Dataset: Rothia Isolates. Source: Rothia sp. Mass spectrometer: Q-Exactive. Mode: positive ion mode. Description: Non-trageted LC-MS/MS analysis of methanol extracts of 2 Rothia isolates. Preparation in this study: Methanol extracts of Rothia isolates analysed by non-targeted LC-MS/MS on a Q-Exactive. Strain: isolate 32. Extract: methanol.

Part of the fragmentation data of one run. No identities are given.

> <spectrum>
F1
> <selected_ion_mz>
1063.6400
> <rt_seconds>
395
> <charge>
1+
mass & Relative \\
91.929 & 38 \\
185.817 & 23 \\
218.921 & 29 \\
284.960 & 33 \\
929.632 & 160 \\
1063.636 & 999 \\

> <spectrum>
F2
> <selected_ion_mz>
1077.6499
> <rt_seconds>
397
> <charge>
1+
mass & Relative \\
80.079 & 66 \\
275.734 & 80 \\
431.291 & 70 \\
477.864 & 79 \\
891.503 & 80 \\
915.626 & 75 \\
1077.656 & 999 \\

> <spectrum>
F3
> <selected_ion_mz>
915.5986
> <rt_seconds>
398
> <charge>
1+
mass & Relative \\
148.085 & 9 \\
162.999 & 9 \\
199.080 & 9 \\
424.422 & 9 \\
571.328 & 11 \\
701.533 & 11 \\
753.558 & 18 \\
915.600 & 999 \\

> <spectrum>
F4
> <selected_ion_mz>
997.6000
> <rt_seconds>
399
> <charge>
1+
mass & Relative \\
90.978 & 12 \\
104.994 & 42 \\
138.865 & 11 \\
301.215 & 13 \\
315.233 & 12 \\
461.127 & 12 \\
553.761 & 11 \\
659.371 & 36 \\
767.586 & 13 \\
929.615 & 999 \\
930.618 & 661 \\
931.621 & 118 \\
951.612 & 22 \\
952.623 & 21 \\

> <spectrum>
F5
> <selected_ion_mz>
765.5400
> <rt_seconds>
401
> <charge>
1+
mass & Relative \\
90.978 & 68 \\
158.966 & 58 \\
226.955 & 79 \\
372.700 & 19 \\
405.278 & 20 \\
425.275 & 21 \\
428.218 & 18 \\
437.252 & 64 \\
486.575 & 18 \\
654.159 & 19 \\
690.525 & 27 \\
691.521 & 20 \\
694.517 & 71 \\
765.541 & 999 \\

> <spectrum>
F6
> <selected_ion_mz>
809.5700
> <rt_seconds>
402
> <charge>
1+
mass & Relative \\
142.049 & 64 \\
383.264 & 56 \\
411.257 & 22 \\
425.277 & 93 \\
439.255 & 26 \\
453.273 & 64 \\
690.513 & 108 \\
691.524 & 85 \\
708.520 & 258 \\
709.524 & 140 \\
710.536 & 23 \\
747.580 & 28 \\
748.584 & 25 \\
809.567 & 999 \\

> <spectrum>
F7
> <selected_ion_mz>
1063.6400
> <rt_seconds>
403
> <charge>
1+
mass & Relative \\
91.924 & 32 \\
136.144 & 31 \\
158.966 & 44 \\
225.899 & 32 \\
226.953 & 45 \\
441.922 & 33 \\
929.615 & 731 \\
1063.637 & 999 \\

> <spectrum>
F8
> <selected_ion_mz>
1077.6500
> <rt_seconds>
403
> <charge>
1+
mass & Relative \\
79.968 & 27 \\
284.962 & 28 \\
393.103 & 30 \\
416.911 & 35 \\
509.125 & 29 \\
715.189 & 34 \\
1052.588 & 38 \\
1073.753 & 35 \\
1077.652 & 999 \\

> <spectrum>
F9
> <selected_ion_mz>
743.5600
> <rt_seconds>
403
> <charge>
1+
mass & Relative \\
76.022 & 409 \\
95.087 & 291 \\
114.039 & 915 \\
115.021 & 300 \\
122.029 & 530 \\
132.049 & 315 \\
160.042 & 788 \\
217.068 & 298 \\
256.263 & 999 \\
270.278 & 536 \\
312.235 & 401 \\
327.289 & 369 \\
340.236 & 371 \\
358.240 & 329 \\

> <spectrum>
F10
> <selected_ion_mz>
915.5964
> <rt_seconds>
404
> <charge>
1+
mass & Relative \\
80.882 & 16 \\
90.978 & 24 \\
123.996 & 17 \\
151.144 & 15 \\
342.659 & 17 \\
390.776 & 19 \\
714.421 & 20 \\
801.450 & 23 \\
831.895 & 23 \\
915.600 & 999 \\

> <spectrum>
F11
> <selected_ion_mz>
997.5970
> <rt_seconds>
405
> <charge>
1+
mass & Relative \\
90.978 & 23 \\
149.051 & 18 \\
150.024 & 18 \\
158.965 & 28 \\
197.030 & 18 \\
226.955 & 22 \\
250.836 & 19 \\
422.144 & 22 \\
530.969 & 21 \\
816.304 & 23 \\
929.615 & 999 \\
930.616 & 573 \\
931.622 & 124 \\

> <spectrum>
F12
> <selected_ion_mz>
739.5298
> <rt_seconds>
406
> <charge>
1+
mass & Relative \\
81.071 & 33 \\
85.030 & 77 \\
90.978 & 31 \\
95.086 & 36 \\
127.040 & 28 \\
158.965 & 26 \\
162.999 & 23 \\
301.217 & 21 \\
313.277 & 23 \\
483.291 & 205 \\
484.298 & 32 \\
497.318 & 94 \\
498.314 & 36 \\
739.531 & 999 \\

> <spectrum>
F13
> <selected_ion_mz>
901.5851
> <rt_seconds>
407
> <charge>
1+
mass & Relative \\
90.978 & 54 \\
158.966 & 112 \\
215.809 & 31 \\
226.955 & 184 \\
412.885 & 37 \\
901.585 & 999 \\

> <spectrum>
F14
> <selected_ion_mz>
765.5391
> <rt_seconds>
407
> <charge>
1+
mass & Relative \\
90.978 & 41 \\
158.966 & 120 \\
226.951 & 253 \\
296.044 & 35 \\
405.279 & 35 \\
419.294 & 34 \\
765.541 & 999 \\

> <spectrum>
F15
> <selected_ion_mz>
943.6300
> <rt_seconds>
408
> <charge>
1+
mass & Relative \\
90.978 & 92 \\
158.966 & 67 \\
226.954 & 94 \\
253.985 & 50 \\
333.174 & 49 \\
354.725 & 49 \\
706.736 & 51 \\
943.626 & 999 \\

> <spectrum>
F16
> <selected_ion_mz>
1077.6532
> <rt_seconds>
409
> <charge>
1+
mass & Relative \\
158.966 & 26 \\
199.919 & 25 \\
226.954 & 103 \\
948.822 & 27 \\
1077.650 & 999 \\

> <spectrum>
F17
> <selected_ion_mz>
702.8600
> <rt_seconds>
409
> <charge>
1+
mass & Relative \\
90.977 & 360 \\
158.964 & 428 \\
226.951 & 999 \\
227.958 & 33 \\
294.943 & 44 \\
362.926 & 194 \\
430.913 & 53 \\

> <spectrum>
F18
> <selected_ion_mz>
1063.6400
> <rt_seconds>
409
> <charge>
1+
mass & Relative \\
158.966 & 44 \\
226.953 & 81 \\
691.289 & 45 \\
929.619 & 459 \\
1061.836 & 43 \\
1063.637 & 999 \\

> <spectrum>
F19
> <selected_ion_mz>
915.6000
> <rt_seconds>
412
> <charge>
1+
mass & Relative \\
77.970 & 23 \\
90.978 & 32 \\
226.954 & 41 \\
373.236 & 36 \\
411.488 & 25 \\
564.354 & 28 \\
618.820 & 29 \\
915.599 & 999 \\

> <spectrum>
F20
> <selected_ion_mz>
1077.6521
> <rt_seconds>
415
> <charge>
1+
mass & Relative \\
90.978 & 47 \\
226.954 & 63 \\
338.361 & 35 \\
647.351 & 35 \\
982.514 & 34 \\
1077.651 & 999 \\

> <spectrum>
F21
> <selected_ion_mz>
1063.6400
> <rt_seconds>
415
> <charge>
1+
mass & Relative \\
90.978 & 72 \\
130.931 & 50 \\
158.966 & 103 \\
187.058 & 53 \\
226.954 & 115 \\
243.788 & 50 \\
420.935 & 49 \\
440.300 & 57 \\
548.884 & 56 \\
598.525 & 57 \\
599.903 & 59 \\
929.632 & 291 \\
1063.640 & 999 \\

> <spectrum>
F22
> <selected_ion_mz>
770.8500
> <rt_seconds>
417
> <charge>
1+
mass & Relative \\
90.978 & 307 \\
158.964 & 481 \\
226.931 & 58 \\
226.951 & 999 \\
227.957 & 38 \\
260.904 & 11 \\
277.696 & 12 \\
294.941 & 37 \\
362.926 & 241 \\
386.095 & 12 \\
430.913 & 77 \\
472.065 & 11 \\
639.186 & 14 \\

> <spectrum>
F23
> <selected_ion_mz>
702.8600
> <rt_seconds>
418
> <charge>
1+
mass & Relative \\
90.977 & 372 \\
158.964 & 507 \\
159.969 & 12 \\
226.919 & 32 \\
226.951 & 999 \\
227.958 & 47 \\
294.938 & 56 \\
362.885 & 16 \\
362.926 & 200 \\
430.913 & 53 \\

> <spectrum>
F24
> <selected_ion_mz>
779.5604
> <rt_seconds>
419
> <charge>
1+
mass & Relative \\
90.978 & 37 \\
151.024 & 37 \\
226.954 & 50 \\
283.763 & 32 \\
373.236 & 82 \\
406.801 & 37 \\
410.352 & 37 \\
419.299 & 50 \\
450.513 & 36 \\
453.273 & 40 \\
708.518 & 244 \\
709.538 & 175 \\
758.856 & 44 \\
779.554 & 999 \\

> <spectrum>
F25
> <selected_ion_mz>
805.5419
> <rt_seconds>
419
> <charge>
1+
mass & Relative \\
90.978 & 176 \\
158.966 & 150 \\
162.999 & 82 \\
226.954 & 220 \\
228.957 & 37 \\
230.987 & 43 \\
263.164 & 38 \\
298.976 & 64 \\
332.860 & 40 \\
435.914 & 40 \\
517.511 & 36 \\
538.103 & 40 \\
667.069 & 39 \\
805.536 & 999 \\

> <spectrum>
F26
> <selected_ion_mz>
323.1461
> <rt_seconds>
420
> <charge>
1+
mass & Relative \\
87.045 & 8 \\
90.977 & 59 \\
101.061 & 9 \\
120.988 & 8 \\
172.098 & 16 \\
184.981 & 7 \\
186.115 & 18 \\
189.015 & 8 \\
189.052 & 16 \\
217.110 & 7 \\
251.125 & 116 \\
252.131 & 9 \\
255.061 & 27 \\
323.146 & 999 \\

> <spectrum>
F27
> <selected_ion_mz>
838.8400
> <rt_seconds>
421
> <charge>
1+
mass & Relative \\
90.977 & 251 \\
124.846 & 14 \\
158.964 & 385 \\
226.951 & 999 \\
227.957 & 24 \\
294.942 & 43 \\
340.815 & 14 \\
362.925 & 218 \\
430.914 & 194 \\
431.920 & 17 \\
750.709 & 14 \\

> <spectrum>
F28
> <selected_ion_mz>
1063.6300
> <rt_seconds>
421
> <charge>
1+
mass & Relative \\
78.969 & 40 \\
190.948 & 46 \\
226.955 & 151 \\
360.075 & 49 \\
452.014 & 44 \\
631.484 & 43 \\
656.732 & 45 \\
834.401 & 49 \\
862.572 & 49 \\
909.528 & 43 \\
929.625 & 85 \\
1063.639 & 999 \\

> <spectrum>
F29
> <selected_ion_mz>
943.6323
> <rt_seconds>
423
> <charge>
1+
mass & Relative \\
90.978 & 52 \\
158.965 & 25 \\
226.954 & 18 \\
298.976 & 15 \\
355.844 & 13 \\
509.816 & 15 \\
649.719 & 15 \\
943.630 & 999 \\

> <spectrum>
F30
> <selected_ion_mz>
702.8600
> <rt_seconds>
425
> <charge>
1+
mass & Relative \\
90.977 & 437 \\
158.964 & 641 \\
226.951 & 999 \\
227.958 & 49 \\
294.939 & 55 \\
362.926 & 232 \\
363.931 & 10 \\
430.913 & 56 \\

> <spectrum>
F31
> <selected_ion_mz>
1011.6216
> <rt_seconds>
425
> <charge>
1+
mass & Relative \\
90.978 & 47 \\
108.147 & 28 \\
158.966 & 68 \\
177.104 & 27 \\
226.955 & 101 \\
268.768 & 32 \\
673.384 & 49 \\
887.138 & 34 \\
943.631 & 999 \\
944.633 & 712 \\
945.650 & 162 \\
965.617 & 42 \\

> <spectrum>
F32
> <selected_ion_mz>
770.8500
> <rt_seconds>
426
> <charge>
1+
mass & Relative \\
86.953 & 11 \\
90.978 & 343 \\
158.964 & 478 \\
226.867 & 11 \\
226.931 & 66 \\
226.951 & 999 \\
227.957 & 21 \\
294.944 & 55 \\
362.926 & 217 \\
363.933 & 14 \\
430.913 & 130 \\
471.766 & 12 \\
506.126 & 13 \\
528.351 & 12 \\

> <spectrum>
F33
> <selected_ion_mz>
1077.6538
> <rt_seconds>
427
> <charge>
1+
mass & Relative \\
77.917 & 36 \\
90.978 & 80 \\
221.964 & 36 \\
226.954 & 79 \\
230.112 & 46 \\
422.950 & 41 \\
566.955 & 43 \\
943.631 & 321 \\
1077.652 & 999 \\

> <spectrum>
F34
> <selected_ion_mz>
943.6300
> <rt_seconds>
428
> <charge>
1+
mass & Relative \\
90.978 & 17 \\
158.965 & 11 \\
164.046 & 9 \\
170.894 & 9 \\
226.954 & 20 \\
589.298 & 9 \\
699.452 & 9 \\
781.591 & 15 \\
798.084 & 9 \\
922.359 & 9 \\
943.630 & 999 \\

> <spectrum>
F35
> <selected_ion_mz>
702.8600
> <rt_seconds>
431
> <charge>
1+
mass & Relative \\
90.977 & 425 \\
158.964 & 590 \\
226.920 & 31 \\
226.951 & 999 \\
227.958 & 42 \\
294.939 & 48 \\
362.926 & 204 \\
430.913 & 62 \\

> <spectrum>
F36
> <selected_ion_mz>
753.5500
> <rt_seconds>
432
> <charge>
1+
mass & Relative \\
81.071 & 26 \\
85.030 & 96 \\
90.978 & 27 \\
95.086 & 23 \\
127.040 & 42 \\
226.955 & 26 \\
299.261 & 28 \\
321.016 & 22 \\
379.012 & 21 \\
483.294 & 195 \\
484.301 & 39 \\
511.333 & 116 \\
512.335 & 29 \\
753.547 & 999 \\

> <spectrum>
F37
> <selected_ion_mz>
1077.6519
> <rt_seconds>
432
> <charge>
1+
mass & Relative \\
90.978 & 49 \\
127.114 & 34 \\
158.966 & 54 \\
226.955 & 165 \\
281.052 & 33 \\
298.975 & 38 \\
342.828 & 40 \\
382.458 & 39 \\
738.071 & 39 \\
943.651 & 163 \\
1077.651 & 999 \\

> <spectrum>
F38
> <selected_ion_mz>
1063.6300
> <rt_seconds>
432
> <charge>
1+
mass & Relative \\
158.965 & 106 \\
226.952 & 170 \\
286.310 & 66 \\
393.954 & 49 \\
652.301 & 54 \\
749.414 & 77 \\
906.283 & 54 \\
940.262 & 63 \\
994.216 & 59 \\
1063.637 & 999 \\

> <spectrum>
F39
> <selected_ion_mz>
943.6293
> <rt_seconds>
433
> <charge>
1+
mass & Relative \\
90.977 & 36 \\
157.965 & 20 \\
162.999 & 19 \\
226.955 & 80 \\
301.214 & 19 \\
311.710 & 19 \\
371.219 & 20 \\
422.401 & 22 \\
681.607 & 19 \\
819.705 & 22 \\
943.631 & 999 \\

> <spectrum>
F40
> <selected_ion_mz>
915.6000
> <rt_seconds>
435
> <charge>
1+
mass & Relative \\
90.978 & 87 \\
158.966 & 81 \\
164.150 & 47 \\
226.953 & 153 \\
380.952 & 56 \\
608.896 & 58 \\
647.083 & 65 \\
915.601 & 999 \\

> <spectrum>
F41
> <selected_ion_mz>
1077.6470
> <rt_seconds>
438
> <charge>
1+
mass & Relative \\
79.898 & 38 \\
91.930 & 43 \\
92.910 & 38 \\
102.899 & 37 \\
153.139 & 42 \\
158.966 & 79 \\
226.955 & 228 \\
298.977 & 86 \\
654.131 & 52 \\
1077.651 & 999 \\

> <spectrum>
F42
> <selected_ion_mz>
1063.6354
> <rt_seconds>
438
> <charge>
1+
mass & Relative \\
86.023 & 53 \\
90.978 & 132 \\
92.021 & 56 \\
110.060 & 59 \\
158.965 & 82 \\
182.131 & 74 \\
226.953 & 130 \\
385.252 & 72 \\
447.926 & 81 \\
986.269 & 84 \\
1063.638 & 999 \\

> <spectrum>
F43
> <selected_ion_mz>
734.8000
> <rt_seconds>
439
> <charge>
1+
mass & Relative \\
90.977 & 403 \\
110.960 & 18 \\
158.964 & 502 \\
191.031 & 21 \\
226.951 & 999 \\
294.942 & 27 \\
333.675 & 23 \\
335.381 & 22 \\
362.926 & 142 \\
581.809 & 25 \\
627.976 & 22 \\

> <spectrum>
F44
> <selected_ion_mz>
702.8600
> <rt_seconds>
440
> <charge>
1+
mass & Relative \\
90.977 & 380 \\
158.964 & 485 \\
163.000 & 39 \\
226.920 & 30 \\
226.951 & 999 \\
227.958 & 40 \\
294.939 & 56 \\
362.926 & 211 \\
430.911 & 53 \\

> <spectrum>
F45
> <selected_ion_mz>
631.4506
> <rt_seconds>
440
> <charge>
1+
mass & Relative \\
90.977 & 310 \\
158.966 & 32 \\
226.955 & 27 \\
287.198 & 22 \\
563.340 & 28 \\
563.464 & 999 \\
564.467 & 492 \\
565.472 & 62 \\

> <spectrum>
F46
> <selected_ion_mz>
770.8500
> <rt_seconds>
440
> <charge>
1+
mass & Relative \\
76.023 & 12 \\
90.977 & 380 \\
158.964 & 495 \\
163.000 & 41 \\
226.931 & 56 \\
226.951 & 999 \\
227.958 & 45 \\
294.944 & 52 \\
354.250 & 13 \\
362.926 & 237 \\
430.912 & 102 \\

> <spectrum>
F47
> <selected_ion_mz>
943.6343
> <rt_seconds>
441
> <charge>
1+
mass & Relative \\
90.978 & 87 \\
98.029 & 46 \\
126.121 & 49 \\
138.171 & 50 \\
158.965 & 95 \\
226.953 & 154 \\
273.328 & 55 \\
650.725 & 62 \\
943.629 & 999 \\

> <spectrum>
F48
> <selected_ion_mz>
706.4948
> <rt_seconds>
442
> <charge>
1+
mass & Relative \\
162.998 & 112 \\
298.978 & 116 \\
327.077 & 112 \\
383.140 & 264 \\
439.203 & 557 \\
440.209 & 124 \\
495.266 & 999 \\
496.268 & 325 \\
551.328 & 463 \\
552.333 & 221 \\
607.391 & 484 \\
608.393 & 174 \\
663.453 & 328 \\
664.458 & 147 \\

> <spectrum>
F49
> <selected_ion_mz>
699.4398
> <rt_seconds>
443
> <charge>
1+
mass & Relative \\
78.014 & 18 \\
90.978 & 339 \\
158.964 & 162 \\
194.984 & 19 \\
216.873 & 20 \\
226.954 & 105 \\
334.400 & 22 \\
464.274 & 23 \\
563.464 & 999 \\
564.467 & 506 \\
565.476 & 42 \\
659.831 & 22 \\

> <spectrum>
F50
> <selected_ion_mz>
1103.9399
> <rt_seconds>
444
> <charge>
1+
mass & Relative \\
90.978 & 29 \\
110.085 & 24 \\
158.966 & 47 \\
226.955 & 101 \\
237.081 & 27 \\
259.265 & 31 \\
298.979 & 26 \\
319.805 & 28 \\
379.325 & 27 \\
563.464 & 999 \\
564.467 & 255 \\
678.139 & 28 \\
806.671 & 30 \\
952.948 & 32 \\

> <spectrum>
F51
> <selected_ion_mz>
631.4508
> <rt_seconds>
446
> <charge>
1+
mass & Relative \\
90.977 & 415 \\
158.966 & 145 \\
191.138 & 26 \\
226.955 & 102 \\
345.225 & 33 \\
359.221 & 36 \\
457.762 & 32 \\
535.406 & 29 \\
563.464 & 999 \\
564.467 & 573 \\

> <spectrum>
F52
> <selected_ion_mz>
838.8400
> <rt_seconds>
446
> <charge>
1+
mass & Relative \\
90.977 & 219 \\
158.964 & 420 \\
226.931 & 57 \\
226.951 & 999 \\
227.957 & 44 \\
294.943 & 81 \\
362.925 & 296 \\
430.913 & 275 \\
431.922 & 17 \\
441.032 & 13 \\
498.912 & 14 \\
566.899 & 17 \\
657.789 & 13 \\

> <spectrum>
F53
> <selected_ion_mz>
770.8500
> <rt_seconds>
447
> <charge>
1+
mass & Relative \\
90.977 & 355 \\
158.964 & 511 \\
159.968 & 18 \\
160.044 & 12 \\
226.951 & 999 \\
227.958 & 43 \\
270.283 & 33 \\
294.945 & 42 \\
362.926 & 222 \\
363.934 & 15 \\
430.914 & 123 \\

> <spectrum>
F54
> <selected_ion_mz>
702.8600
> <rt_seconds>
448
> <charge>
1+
mass & Relative \\
90.977 & 388 \\
158.964 & 536 \\
226.920 & 30 \\
226.951 & 999 \\
227.958 & 48 \\
228.958 & 10 \\
294.938 & 47 \\
362.926 & 186 \\
430.913 & 59 \\

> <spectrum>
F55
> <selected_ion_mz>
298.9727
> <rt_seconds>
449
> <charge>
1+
mass & Relative \\
83.087 & 12 \\
87.045 & 19 \\
90.977 & 157 \\
113.061 & 27 \\
135.003 & 194 \\
162.998 & 999 \\
163.991 & 13 \\
164.004 & 52 \\
184.891 & 112 \\
191.032 & 15 \\
230.989 & 60 \\
231.100 & 46 \\
259.132 & 18 \\
265.218 & 27 \\

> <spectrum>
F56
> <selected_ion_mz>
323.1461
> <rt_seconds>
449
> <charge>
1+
mass & Relative \\
90.977 & 54 \\
101.061 & 16 \\
158.965 & 5 \\
172.099 & 15 \\
184.981 & 5 \\
186.114 & 7 \\
189.016 & 6 \\
189.052 & 14 \\
251.125 & 106 \\
252.132 & 18 \\
255.058 & 31 \\
277.180 & 6 \\
323.146 & 999 \\

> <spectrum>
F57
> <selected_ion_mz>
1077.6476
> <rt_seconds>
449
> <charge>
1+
mass & Relative \\
75.914 & 62 \\
90.978 & 105 \\
158.966 & 225 \\
226.955 & 439 \\
353.999 & 62 \\
392.333 & 71 \\
906.032 & 77 \\
948.297 & 82 \\
1077.651 & 999 \\

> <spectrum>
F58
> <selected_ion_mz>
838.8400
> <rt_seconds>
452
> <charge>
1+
mass & Relative \\
90.978 & 306 \\
97.919 & 12 \\
158.964 & 414 \\
172.225 & 10 \\
191.163 & 11 \\
226.930 & 61 \\
226.951 & 999 \\
227.959 & 64 \\
294.944 & 55 \\
362.926 & 235 \\
363.932 & 13 \\
430.913 & 249 \\
470.397 & 13 \\
498.907 & 19 \\

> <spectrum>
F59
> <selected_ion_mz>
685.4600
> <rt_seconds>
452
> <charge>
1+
mass & Relative \\
90.978 & 57 \\
91.058 & 64 \\
294.927 & 27 \\
341.274 & 45 \\
359.033 & 34 \\
360.033 & 44 \\
685.455 & 999 \\

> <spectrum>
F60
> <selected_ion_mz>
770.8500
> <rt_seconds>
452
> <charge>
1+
mass & Relative \\
90.977 & 335 \\
158.964 & 485 \\
162.999 & 12 \\
205.118 & 11 \\
210.853 & 10 \\
226.931 & 59 \\
226.951 & 999 \\
227.958 & 42 \\
294.942 & 38 \\
362.926 & 226 \\
363.934 & 14 \\
430.912 & 110 \\
431.840 & 10 \\
661.200 & 11 \\

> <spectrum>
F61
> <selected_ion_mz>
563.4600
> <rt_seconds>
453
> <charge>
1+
mass & Relative \\
90.978 & 155 \\
226.952 & 26 \\
495.836 & 25 \\
563.464 & 999 \\

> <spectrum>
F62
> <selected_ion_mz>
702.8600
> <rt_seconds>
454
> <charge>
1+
mass & Relative \\
90.977 & 380 \\
158.964 & 496 \\
163.000 & 32 \\
226.921 & 35 \\
226.951 & 999 \\
227.958 & 47 \\
294.939 & 64 \\
362.926 & 191 \\
430.913 & 53 \\

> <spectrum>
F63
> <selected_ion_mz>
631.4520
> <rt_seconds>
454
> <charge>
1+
mass & Relative \\
79.056 & 13 \\
82.941 & 14 \\
90.977 & 346 \\
132.149 & 14 \\
158.965 & 33 \\
216.917 & 13 \\
226.953 & 39 \\
299.262 & 22 \\
499.047 & 15 \\
501.678 & 15 \\
537.643 & 16 \\
563.464 & 999 \\
564.467 & 452 \\
565.482 & 59 \\

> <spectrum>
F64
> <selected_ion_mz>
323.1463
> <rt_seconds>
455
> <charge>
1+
mass & Relative \\
87.045 & 9 \\
90.977 & 48 \\
158.965 & 6 \\
172.099 & 18 \\
184.981 & 6 \\
186.114 & 6 \\
189.016 & 18 \\
189.052 & 17 \\
251.125 & 109 \\
252.131 & 9 \\
255.058 & 39 \\
282.134 & 5 \\
305.252 & 6 \\
323.146 & 999 \\

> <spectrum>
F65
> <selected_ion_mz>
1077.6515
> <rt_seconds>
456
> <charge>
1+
mass & Relative \\
90.978 & 70 \\
117.057 & 66 \\
158.966 & 75 \\
226.955 & 228 \\
699.242 & 62 \\
1077.652 & 999 \\

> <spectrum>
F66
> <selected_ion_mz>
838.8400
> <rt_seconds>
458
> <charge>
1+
mass & Relative \\
86.028 & 13 \\
90.977 & 307 \\
158.964 & 420 \\
184.890 & 15 \\
226.931 & 60 \\
226.951 & 999 \\
227.957 & 19 \\
294.943 & 56 \\
362.926 & 241 \\
363.936 & 21 \\
430.914 & 200 \\
498.906 & 17 \\
517.422 & 13 \\
658.063 & 12 \\

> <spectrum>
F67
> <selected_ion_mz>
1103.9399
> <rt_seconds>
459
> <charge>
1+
mass & Relative \\
90.977 & 60 \\
130.880 & 20 \\
158.966 & 23 \\
226.955 & 137 \\
468.658 & 22 \\
513.393 & 24 \\
535.157 & 22 \\
542.096 & 22 \\
563.464 & 999 \\
564.467 & 329 \\
1101.780 & 27 \\

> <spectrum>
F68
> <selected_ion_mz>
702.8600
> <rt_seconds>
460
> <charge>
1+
mass & Relative \\
90.977 & 369 \\
158.964 & 509 \\
226.951 & 999 \\
227.955 & 59 \\
294.939 & 62 \\
362.926 & 239 \\
363.936 & 17 \\
430.913 & 59 \\

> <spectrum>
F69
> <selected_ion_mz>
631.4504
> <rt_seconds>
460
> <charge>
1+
mass & Relative \\
82.908 & 23 \\
90.977 & 440 \\
158.966 & 43 \\
226.954 & 108 \\
299.264 & 24 \\
468.855 & 29 \\
511.511 & 22 \\
563.464 & 999 \\
564.467 & 503 \\

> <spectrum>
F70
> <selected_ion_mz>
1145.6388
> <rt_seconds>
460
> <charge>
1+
mass & Relative \\
90.978 & 109 \\
158.966 & 102 \\
226.955 & 172 \\
267.045 & 249 \\
605.174 & 46 \\
807.398 & 203 \\
808.412 & 56 \\
829.387 & 93 \\
847.401 & 47 \\
1077.652 & 999 \\
1078.659 & 739 \\
1079.680 & 123 \\
1099.659 & 119 \\
1100.659 & 106 \\

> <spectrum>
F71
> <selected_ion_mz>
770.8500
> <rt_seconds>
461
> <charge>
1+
mass & Relative \\
90.977 & 316 \\
158.964 & 501 \\
159.969 & 11 \\
226.951 & 999 \\
227.955 & 37 \\
294.938 & 37 \\
362.926 & 199 \\
363.932 & 15 \\
430.913 & 106 \\

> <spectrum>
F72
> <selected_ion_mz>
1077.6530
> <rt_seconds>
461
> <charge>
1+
mass & Relative \\
90.977 & 43 \\
158.964 & 36 \\
226.951 & 54 \\
347.098 & 7 \\
365.113 & 19 \\
733.376 & 25 \\
753.563 & 6 \\
915.608 & 8 \\
1077.653 & 999 \\

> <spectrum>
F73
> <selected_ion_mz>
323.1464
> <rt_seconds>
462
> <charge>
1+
mass & Relative \\
86.061 & 35 \\
87.045 & 42 \\
90.977 & 124 \\
120.988 & 11 \\
158.966 & 14 \\
172.099 & 12 \\
184.891 & 39 \\
186.891 & 53 \\
251.125 & 139 \\
252.132 & 13 \\
255.061 & 17 \\
278.156 & 9 \\
278.183 & 10 \\
323.146 & 999 \\

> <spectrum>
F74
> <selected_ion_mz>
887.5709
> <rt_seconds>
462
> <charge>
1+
mass & Relative \\
80.949 & 16 \\
90.978 & 347 \\
143.154 & 12 \\
158.964 & 297 \\
216.923 & 119 \\
218.922 & 45 \\
226.951 & 529 \\
248.877 & 11 \\
288.218 & 15 \\
362.931 & 47 \\
420.887 & 19 \\
430.919 & 48 \\
842.317 & 15 \\
887.568 & 999 \\

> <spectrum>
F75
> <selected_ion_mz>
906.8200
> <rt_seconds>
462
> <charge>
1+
mass & Relative \\
90.977 & 317 \\
158.964 & 451 \\
159.967 & 11 \\
226.951 & 999 \\
227.955 & 41 \\
294.939 & 38 \\
362.926 & 212 \\
363.929 & 14 \\
430.913 & 171 \\
431.918 & 15 \\
498.901 & 27 \\

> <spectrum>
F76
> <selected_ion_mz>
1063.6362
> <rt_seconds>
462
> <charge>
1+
mass & Relative \\
90.977 & 182 \\
106.952 & 15 \\
158.964 & 180 \\
216.926 & 17 \\
226.951 & 242 \\
317.906 & 21 \\
362.930 & 22 \\
365.113 & 21 \\
380.083 & 15 \\
430.925 & 17 \\
453.886 & 15 \\
607.644 & 13 \\
706.378 & 13 \\
1063.637 & 999 \\

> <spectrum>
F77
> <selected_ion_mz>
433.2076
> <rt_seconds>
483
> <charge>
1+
mass & Relative \\
83.050 & 42 \\
90.978 & 117 \\
111.046 & 128 \\
129.056 & 33 \\
155.070 & 999 \\
156.075 & 102 \\
173.083 & 254 \\
217.110 & 137 \\
220.937 & 84 \\
288.926 & 29 \\
389.186 & 87 \\
433.206 & 389 \\

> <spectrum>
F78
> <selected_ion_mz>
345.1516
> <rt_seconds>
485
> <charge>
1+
mass & Relative \\
294.872 & 45 \\
309.860 & 40 \\
322.869 & 130 \\
340.880 & 33 \\
345.151 & 999 \\

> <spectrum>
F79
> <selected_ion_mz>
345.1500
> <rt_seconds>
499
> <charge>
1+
mass & Relative \\
148.939 & 24 \\
294.871 & 53 \\
322.863 & 187 \\
323.869 & 30 \\
345.151 & 999 \\

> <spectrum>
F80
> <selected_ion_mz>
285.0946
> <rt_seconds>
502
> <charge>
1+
mass & Relative \\
84.961 & 38 \\
90.978 & 40 \\
129.007 & 38 \\
218.997 & 51 \\
224.900 & 136 \\
239.094 & 44 \\
244.888 & 56 \\
262.880 & 63 \\
263.879 & 54 \\
263.908 & 141 \\
285.094 & 999 \\

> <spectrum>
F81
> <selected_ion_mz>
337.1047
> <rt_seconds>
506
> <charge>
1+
mass & Relative \\
75.949 & 69 \\
135.176 & 80 \\
182.088 & 74 \\
186.070 & 73 \\
186.224 & 67 \\
313.822 & 96 \\
315.889 & 118 \\
337.105 & 999 \\

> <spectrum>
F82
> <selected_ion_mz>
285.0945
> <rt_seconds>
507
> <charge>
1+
mass & Relative \\
84.961 & 36 \\
91.926 & 35 \\
125.109 & 35 \\
125.119 & 36 \\
127.969 & 34 \\
151.030 & 36 \\
206.888 & 44 \\
224.902 & 171 \\
239.091 & 79 \\
258.893 & 46 \\
262.879 & 52 \\
263.881 & 47 \\
263.909 & 176 \\
285.095 & 999 \\

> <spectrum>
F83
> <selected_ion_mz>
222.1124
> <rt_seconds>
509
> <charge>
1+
mass & Relative \\
91.056 & 114 \\
113.964 & 187 \\
119.049 & 353 \\
137.966 & 126 \\
141.960 & 146 \\
155.975 & 999 \\
156.983 & 299 \\
159.969 & 216 \\
163.041 & 116 \\
174.995 & 170 \\
177.956 & 675 \\
178.123 & 331 \\
200.972 & 833 \\
222.116 & 627 \\

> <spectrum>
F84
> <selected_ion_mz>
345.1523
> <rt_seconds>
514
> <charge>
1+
mass & Relative \\
87.045 & 41 \\
211.257 & 25 \\
283.862 & 24 \\
294.872 & 98 \\
322.863 & 175 \\
345.152 & 999 \\

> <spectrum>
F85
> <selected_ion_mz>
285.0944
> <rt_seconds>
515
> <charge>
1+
mass & Relative \\
90.978 & 59 \\
143.181 & 51 \\
171.115 & 57 \\
175.008 & 50 \\
224.901 & 97 \\
228.174 & 55 \\
239.091 & 114 \\
244.889 & 96 \\
263.909 & 99 \\
285.099 & 999 \\

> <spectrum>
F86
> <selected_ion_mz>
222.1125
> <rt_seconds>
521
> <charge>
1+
mass & Relative \\
113.964 & 313 \\
119.049 & 316 \\
131.974 & 142 \\
132.959 & 163 \\
141.959 & 228 \\
155.975 & 999 \\
156.982 & 372 \\
159.971 & 375 \\
163.041 & 225 \\
174.993 & 163 \\
177.956 & 646 \\
178.125 & 285 \\
200.972 & 956 \\
222.116 & 744 \\

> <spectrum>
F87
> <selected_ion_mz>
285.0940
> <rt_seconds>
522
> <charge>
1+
mass & Relative \\
97.114 & 38 \\
130.825 & 40 \\
171.115 & 75 \\
239.091 & 64 \\
239.151 & 59 \\
244.889 & 46 \\
263.024 & 57 \\
263.908 & 59 \\
285.094 & 999 \\

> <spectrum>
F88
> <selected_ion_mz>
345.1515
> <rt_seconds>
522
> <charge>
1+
mass & Relative \\
87.045 & 29 \\
112.964 & 23 \\
142.136 & 25 \\
282.064 & 25 \\
294.873 & 95 \\
309.861 & 30 \\
322.867 & 149 \\
345.151 & 999 \\

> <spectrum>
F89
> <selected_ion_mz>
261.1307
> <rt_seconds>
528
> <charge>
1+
mass & Relative \\
84.961 & 32 \\
86.061 & 45 \\
87.045 & 32 \\
111.045 & 88 \\
113.061 & 27 \\
120.082 & 209 \\
129.055 & 35 \\
136.077 & 147 \\
155.070 & 580 \\
156.075 & 55 \\
173.081 & 189 \\
217.109 & 31 \\
237.911 & 129 \\
261.130 & 999 \\

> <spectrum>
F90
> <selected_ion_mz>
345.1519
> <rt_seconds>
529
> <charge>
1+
mass & Relative \\
264.052 & 31 \\
294.872 & 46 \\
322.868 & 146 \\
345.151 & 999 \\

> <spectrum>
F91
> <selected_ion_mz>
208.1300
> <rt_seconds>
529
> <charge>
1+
mass & Relative \\
84.960 & 346 \\
86.061 & 225 \\
103.076 & 252 \\
143.998 & 186 \\
149.060 & 999 \\
167.979 & 222 \\
174.985 & 238 \\
184.969 & 985 \\
185.930 & 215 \\
185.972 & 152 \\
185.990 & 233 \\
192.102 & 305 \\
203.938 & 827 \\
208.133 & 752 \\
